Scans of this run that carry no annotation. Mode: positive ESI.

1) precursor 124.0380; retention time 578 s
strong (>30%): 124.0379
weak (<5%): 121.0058 116.9691 115.9599 113.9623 80.0481

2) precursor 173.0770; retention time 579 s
strong (>30%): 173.0755
medium (5-30%): 162.0580 149.9622 149.9388 131.9227 130.0605 115.0327 114.9615 112.9582

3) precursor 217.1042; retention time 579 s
strong (>30%): 217.1037
medium (5-30%): 194.9899 192.9095 175.9763 174.9498 164.8700 153.9333 151.9659 151.9385 140.9911 135.9239 133.9280 132.9615 88.0418

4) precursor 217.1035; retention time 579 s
strong (>30%): 217.1038
medium (5-30%): 200.9317 195.0181 192.9652 177.0617 175.9566 175.9140 174.9477 174.8036 151.9387 134.9640 132.9558 114.9566 80.9612

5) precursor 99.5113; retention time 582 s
strong (>30%): 98.0056 88.0029
medium (5-30%): 97.0097 96.0069 87.0031 79.9981 78.9970

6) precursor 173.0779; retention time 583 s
strong (>30%): 173.0777
medium (5-30%): 156.9755 155.0680 149.9643 133.9342 132.9566 132.8899
weak (<5%): 155.9724 154.9678 151.9352 149.9386 131.9283 90.9485

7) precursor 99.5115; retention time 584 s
strong (>30%): 97.0083 88.0229 88.0025 87.0018 79.9965 77.9963
medium (5-30%): 78.9940

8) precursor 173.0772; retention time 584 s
strong (>30%): 173.0786
medium (5-30%): 149.9623 149.9398 144.8110 144.1213 132.9593 132.9267 132.8931 131.9540 131.9314 130.9375 130.0596 108.9086 82.0259

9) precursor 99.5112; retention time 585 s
strong (>30%): 88.0026
medium (5-30%): 98.0079 97.0073 96.0063 95.0100 88.0223 87.0041 83.9964 82.9942

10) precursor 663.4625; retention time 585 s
strong (>30%): 663.4674
medium (5-30%): 184.0701
weak (<5%): 660.8923 637.6345 625.1777 540.7651 528.6020 523.4730 409.9498 327.0778 303.0106 282.8554 253.9267 203.0321

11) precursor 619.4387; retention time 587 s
strong (>30%): 619.4391
medium (5-30%): 616.4883
weak (<5%): 617.5438 596.7535 521.3245 509.8229 486.8656 439.3337 376.9153 273.9920 239.1463 183.0755 162.9872 89.0569

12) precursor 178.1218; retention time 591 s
strong (>30%): 178.1190
medium (5-30%): 160.9613 158.9911 153.9363 119.0525 98.9750

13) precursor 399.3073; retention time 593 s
strong (>30%): 399.3068
medium (5-30%): 389.2531 380.2476 184.0701
weak (<5%): 389.7546 379.2508 371.2443 339.2033 336.0892 321.9873 258.1125 211.9747 173.0132 143.9861

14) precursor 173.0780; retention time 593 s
strong (>30%): 173.0767
medium (5-30%): 168.9783 162.9493 162.0172 149.9582 149.9377 142.9539 140.8964 132.9265 131.9285 130.9417 130.0600 128.0983 126.0910

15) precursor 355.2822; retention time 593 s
strong (>30%): 355.2821
medium (5-30%): 331.2972 184.0708
weak (<5%): 334.0864 333.2889 312.8507 295.0143 282.2784 279.2659 255.8816 230.1382 200.0942 168.0281 147.0813

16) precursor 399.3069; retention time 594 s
strong (>30%): 399.3045
medium (5-30%): 397.7436 389.2612 389.2363 380.7537 380.2510 379.2663 345.2199 337.1862 290.1640 237.9957 184.0720 173.8422 86.0962

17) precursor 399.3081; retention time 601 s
strong (>30%): 399.3071
medium (5-30%): 397.7440 397.2660 389.2608 388.2286 380.2435 379.2452 372.7475 371.2296 363.9710 271.9792 264.2636 184.0723 179.0536

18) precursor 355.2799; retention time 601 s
strong (>30%): 355.2785
medium (5-30%): 353.1723 331.3048 297.2912 290.9324 265.2831 261.7904 230.1373 224.0607 162.9087 131.0882 125.0731 99.0792 80.9471

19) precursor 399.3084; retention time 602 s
strong (>30%): 399.3065
medium (5-30%): 397.3195 389.2550 380.2188 341.2331 338.3568 313.2114 311.1905 304.3572 294.2196 293.1478 222.8921 157.0164 88.0403

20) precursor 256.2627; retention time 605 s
strong (>30%): 256.2609
medium (5-30%): 248.9030 246.0689 227.9408 216.1176 214.9812 191.9720 191.9399 173.9561 170.0634 158.9333 151.1467 132.9556 116.0966

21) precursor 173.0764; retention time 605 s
strong (>30%): 173.0769
medium (5-30%): 155.9695 153.9602 151.9357 133.9306 133.9017 133.0790 131.9285 130.0620 129.9397
weak (<5%): 128.0453

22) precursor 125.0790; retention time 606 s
strong (>30%): 116.9726 115.9632 78.0316
medium (5-30%): 118.9671 117.9553

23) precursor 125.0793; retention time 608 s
strong (>30%): 125.0791 115.9629
medium (5-30%): 116.9660 112.9502 111.9433 102.9687 86.0981 84.9624 83.0474

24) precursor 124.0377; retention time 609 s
strong (>30%): 124.0375
weak (<5%): 116.9700 113.9656 78.0330

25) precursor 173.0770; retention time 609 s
strong (>30%): 173.0776
medium (5-30%): 161.9088 150.0170 149.9685 146.0556 142.9553 133.9302 130.0629 116.9275 113.9634 110.9785 108.9644
weak (<5%): 131.9252

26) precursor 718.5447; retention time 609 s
strong (>30%): 578.5202 577.5169 184.0715
medium (5-30%): 617.5499 577.4518 482.0773 339.2910 308.2928 265.2585 252.9209 185.0787 133.1012 109.1023 85.1035

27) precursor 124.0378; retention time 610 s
strong (>30%): 124.0374
weak (<5%): 116.9660 115.9394 93.9539

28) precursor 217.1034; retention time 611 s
strong (>30%): 217.1052
medium (5-30%): 209.9814 174.9547 135.9250
weak (<5%): 126.9625

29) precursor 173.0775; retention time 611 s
strong (>30%): 173.0759
medium (5-30%): 163.9739 155.9727 154.9663 149.9566 148.9322 143.9732 134.0337 133.9299 131.0527 130.0611 103.0448

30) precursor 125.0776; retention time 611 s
strong (>30%): 116.9729 115.9652 111.9395 83.0633

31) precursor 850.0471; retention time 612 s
strong (>30%): 850.0565 807.9937 184.0729
medium (5-30%): 846.5449 809.0239 807.7763 577.5081 575.5236 567.1148 179.0265 170.9942 154.9696 107.0828 102.0521

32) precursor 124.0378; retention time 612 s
strong (>30%): 124.0378
weak (<5%): 115.9333 113.9616 101.9478 78.0325

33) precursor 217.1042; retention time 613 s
strong (>30%): 217.1034
medium (5-30%): 211.9875 204.1313 185.1495 176.9354 174.9583 135.9268 133.9286 132.9583
weak (<5%): 206.0510 201.1120 170.1542 145.9825

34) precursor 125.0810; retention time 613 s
strong (>30%): 125.0820 116.9693 115.9653 84.9603 83.0593
medium (5-30%): 119.9569 117.9765 117.9613 93.9810

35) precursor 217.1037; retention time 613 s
strong (>30%): 217.1035
medium (5-30%): 209.9767 176.0942 175.9663 174.9563 158.0956 151.0715 136.0947 135.9255 133.9287 117.9635 116.9807 116.0855 109.0280

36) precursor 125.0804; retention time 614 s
strong (>30%): 116.9690 115.9622
medium (5-30%): 117.1405 112.9638 101.9509 99.9224 84.9605

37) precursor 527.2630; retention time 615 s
strong (>30%): 527.2617
medium (5-30%): 525.3765 525.2715 508.2723 488.1633 487.1703 481.2208 371.0331 291.1938 197.1030 184.9771 184.8866 184.0701 136.0618

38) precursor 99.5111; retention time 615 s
strong (>30%): 97.0066 96.0095 88.0039
medium (5-30%): 95.0911 87.9909 87.0014

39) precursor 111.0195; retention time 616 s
strong (>30%): 98.0003 97.0096 88.0035 78.9993
medium (5-30%): 109.0172 107.0131 106.0132 100.0074 92.9998 90.9449 90.0084 87.0027 83.9962 77.9976

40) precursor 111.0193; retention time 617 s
strong (>30%): 109.0182 97.0087 88.0033 78.9988
medium (5-30%): 107.0211 106.0139 100.0139 98.9888 98.8919 98.0054 96.0048 87.0040 84.9944 83.9967

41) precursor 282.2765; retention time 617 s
strong (>30%): 282.2780
medium (5-30%): 265.2493 258.9020 247.2330 240.0544 231.8944 206.1901 185.0054 184.8860 177.1626 163.1519 135.1169 97.1000 96.0883

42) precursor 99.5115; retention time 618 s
strong (>30%): 97.0090 88.0034
medium (5-30%): 83.9975 82.9960

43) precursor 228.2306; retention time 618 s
strong (>30%): 228.2328
medium (5-30%): 186.9720 184.9805 143.9943 142.9708 98.9727 83.0863 81.0735
weak (<5%): 210.2257 187.9850 165.9675 165.0178 159.0014 158.9590

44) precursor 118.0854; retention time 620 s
strong (>30%): 118.0859
medium (5-30%): 94.9430 93.9597

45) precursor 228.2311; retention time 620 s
strong (>30%): 228.2314
medium (5-30%): 215.1482 188.9761 181.9675 169.0970 167.9287 162.9232 158.0057 156.1005 146.9578 145.9525 143.9781 130.0817 97.0983

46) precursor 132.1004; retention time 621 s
strong (>30%): 132.1006 86.0945
medium (5-30%): 121.9628 120.9604 120.0248 109.0193 101.0095 97.9903 97.0108 90.0529 88.0032 83.9847 79.9968 78.9998

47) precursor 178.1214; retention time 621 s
strong (>30%): 178.1193
medium (5-30%): 161.0959 160.0545 159.9692 159.0094 153.9344 137.9193 135.9239 129.9793 120.0579 119.0474
weak (<5%): 173.9847 118.9687

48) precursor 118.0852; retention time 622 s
strong (>30%): 118.0854
weak (<5%): 76.9336

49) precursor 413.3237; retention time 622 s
strong (>30%): 413.3223
medium (5-30%): 392.2509 391.7550 371.7631 362.2504 337.2067 319.1997
weak (<5%): 410.7601 384.7638 371.2635 363.1642 275.1487 245.8557 86.0944

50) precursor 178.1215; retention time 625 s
strong (>30%): 178.1205
medium (5-30%): 153.9412 138.1081 135.9240 134.9270 119.0464 118.9674 94.8990 91.0515
weak (<5%): 163.1285 137.9644 137.9268 117.0725

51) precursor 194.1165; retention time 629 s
strong (>30%): 194.1148 135.0398
medium (5-30%): 155.0600 154.9627 154.9378 153.9384 152.9341 151.9865 147.0460 145.0188 137.1292 135.0037

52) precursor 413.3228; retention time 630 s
strong (>30%): 413.3224
medium (5-30%): 391.7512 384.2762 371.2693 363.2383 353.8508 339.2289 337.2073 335.3194 163.0157
weak (<5%): 380.7645 338.2110 174.9480 136.9245

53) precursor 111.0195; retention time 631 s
strong (>30%): 97.0091 88.0029 78.9979
medium (5-30%): 111.0197 109.0151 108.0196 107.9907 100.0123 97.9947 91.0081 89.0013 87.0019 83.9978 83.9694

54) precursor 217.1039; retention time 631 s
strong (>30%): 217.1056 174.9560
medium (5-30%): 211.8768 135.9239 133.9702 133.9304 122.0676

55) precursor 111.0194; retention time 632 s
strong (>30%): 109.0180 97.0088 88.0033
medium (5-30%): 111.0167 107.0101 100.9938 100.0124 99.0135 98.0024 91.0077 87.0532 86.9971 82.9884 78.9969

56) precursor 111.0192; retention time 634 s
strong (>30%): 109.0193 106.0173 100.0134 97.0083 88.0039 87.0023 83.9958 78.9990
medium (5-30%): 91.0046 77.9983

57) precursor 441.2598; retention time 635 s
strong (>30%): 441.2623
medium (5-30%): 437.2937 436.2830 399.7873 361.2143 358.2033 337.2032 287.1548 242.8697 179.9793 137.1294 136.9311 133.0865 112.1209

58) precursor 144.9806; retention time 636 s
strong (>30%): 144.9794 121.9656
medium (5-30%): 132.9606 126.9594 123.9560 123.0036 118.0657 117.9748

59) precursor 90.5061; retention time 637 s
strong (>30%): 89.0025 88.0243 88.0014 78.9996 77.9984

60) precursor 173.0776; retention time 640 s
strong (>30%): 173.0747
medium (5-30%): 150.9693 149.9576 133.9296 132.0998 130.9360 128.0455
weak (<5%): 154.9627

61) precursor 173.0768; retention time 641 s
strong (>30%): 173.0793
medium (5-30%): 152.9598 149.9600 145.9557 140.9595 130.9309 130.0568 128.9861 125.9664 114.9433

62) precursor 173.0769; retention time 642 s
strong (>30%): 173.0778 133.9238
medium (5-30%): 145.0370 133.9670 132.1007 131.9258 131.0282 126.9629 97.0648

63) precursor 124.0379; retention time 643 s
strong (>30%): 124.0387
weak (<5%): 117.9573 115.9626 79.0339

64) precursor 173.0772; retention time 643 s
strong (>30%): 173.0774
medium (5-30%): 157.0284 155.9728 148.9402 141.9568 132.9240 132.0028 130.0534 126.9652 112.0285 101.0701

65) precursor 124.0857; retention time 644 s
strong (>30%): 124.0861
medium (5-30%): 113.0186 82.0224
weak (<5%): 119.9532

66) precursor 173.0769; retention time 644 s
strong (>30%): 173.0777 133.9279
medium (5-30%): 148.9875 132.9461 121.9810 87.0417

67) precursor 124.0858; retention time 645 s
strong (>30%): 124.0860 124.0386
medium (5-30%): 123.0919 123.0525
weak (<5%): 123.9624

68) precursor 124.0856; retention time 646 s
strong (>30%): 124.0846
medium (5-30%): 122.0128 116.9700
weak (<5%): 115.9486

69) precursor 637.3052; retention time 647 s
strong (>30%): 637.3037
medium (5-30%): 582.2477 581.2429 525.1788 393.0833 337.0262
weak (<5%): 580.6011 549.2799 526.1936 469.1229 454.7157 394.0832 212.9638 132.0923

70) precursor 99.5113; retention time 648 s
strong (>30%): 98.0071 97.0046 87.9986 79.0010

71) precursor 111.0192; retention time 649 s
strong (>30%): 100.0128 97.0098 88.0039
medium (5-30%): 111.0187 109.0193 108.0153 106.0140 98.0032 91.0075 89.0015 83.9981 79.9937 78.9994
weak (<5%): 93.0017

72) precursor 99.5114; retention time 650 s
strong (>30%): 97.0071 88.0041 78.9981
medium (5-30%): 98.0049 89.0004

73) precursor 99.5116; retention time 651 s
strong (>30%): 97.0095
medium (5-30%): 93.9982 89.0016 88.0722 88.0032 84.9923

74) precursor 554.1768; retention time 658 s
strong (>30%): 372.1016 371.0998 355.0717 299.0617 225.0434 223.0643
medium (5-30%): 373.1015 356.0695 297.0811 285.0088 281.0522 266.9969 224.0616 207.0344

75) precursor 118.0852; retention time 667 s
strong (>30%): 118.0841
weak (<5%): 104.9275 94.9550 93.9592

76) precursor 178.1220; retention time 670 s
strong (>30%): 178.1206
medium (5-30%): 137.9211 135.9252 119.0484 94.9000
weak (<5%): 125.9630

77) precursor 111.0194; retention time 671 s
strong (>30%): 97.0075 88.0040 78.9994
medium (5-30%): 109.0164 106.0112 102.9531 100.9337 100.0134 99.1063 98.0019 93.0006 91.0078 89.0011 79.9973

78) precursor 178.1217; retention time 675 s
strong (>30%): 178.1195
medium (5-30%): 171.9440 136.9258 135.9245 119.0461 84.9368
weak (<5%): 163.1303 153.9301 146.9117 128.0243

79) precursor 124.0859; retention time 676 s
strong (>30%): 124.0847
weak (<5%): 120.9200 115.9630 80.0511

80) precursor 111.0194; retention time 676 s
strong (>30%): 100.0112 97.0096 88.0030
medium (5-30%): 111.0216 109.1007 109.0172 106.0114 98.0028 91.9360 84.9838 78.9975

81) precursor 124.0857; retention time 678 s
strong (>30%): 124.0858
medium (5-30%): 116.9675
weak (<5%): 115.9630 80.0448

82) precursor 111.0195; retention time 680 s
strong (>30%): 106.0136 100.0124 97.0094 89.0025 88.0020 78.9981
medium (5-30%): 109.0186 97.9998 96.0096

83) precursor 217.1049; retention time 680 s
strong (>30%): 217.1039
medium (5-30%): 177.1119 176.0913 174.9577 173.1272 153.9377 137.1310 134.9271 133.9273 94.9020
weak (<5%): 176.0556

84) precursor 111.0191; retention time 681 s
strong (>30%): 109.0202 97.9980 88.0027 78.9978
medium (5-30%): 106.0115 100.0120 97.0077 96.9953 93.0342 93.0015 84.9927 83.9964

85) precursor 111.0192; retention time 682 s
strong (>30%): 97.0103 88.0028 78.9981
medium (5-30%): 109.0175 101.0074 100.0112 97.9975 89.0014 83.9967 79.9968
weak (<5%): 99.8520

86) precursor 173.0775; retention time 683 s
strong (>30%): 173.0766
medium (5-30%): 141.9674 137.9602 130.1254 130.0588 125.9626

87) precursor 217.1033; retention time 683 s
strong (>30%): 217.1068
medium (5-30%): 176.9481 174.9541 151.0769 139.9955 133.9686 133.9273 117.9768 85.1005
weak (<5%): 190.9919

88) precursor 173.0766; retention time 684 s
strong (>30%): 173.0784
medium (5-30%): 154.1250 149.9746 130.0614 126.9722 111.0266 86.0929

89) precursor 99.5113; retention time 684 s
strong (>30%): 88.0032
medium (5-30%): 97.0073 90.0034 89.0015 88.1027 79.0857 78.9230

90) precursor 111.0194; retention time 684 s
strong (>30%): 97.9992 97.0084 88.0039 78.9990
medium (5-30%): 111.0215 109.0190 106.0151 100.0054 94.0036 92.9434 92.0476 91.0077

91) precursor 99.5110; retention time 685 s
strong (>30%): 97.0091 88.9980 88.0029
medium (5-30%): 97.9981 78.9982

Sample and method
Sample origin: Mus musculus
MS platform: Bruker impact HD (Q-TOF)
Study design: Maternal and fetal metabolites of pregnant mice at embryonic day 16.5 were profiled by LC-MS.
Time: embryonic day 16.5
Title: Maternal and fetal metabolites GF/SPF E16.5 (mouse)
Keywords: Fetomaternal, Germ-Free, Pregnancy, Microbiome
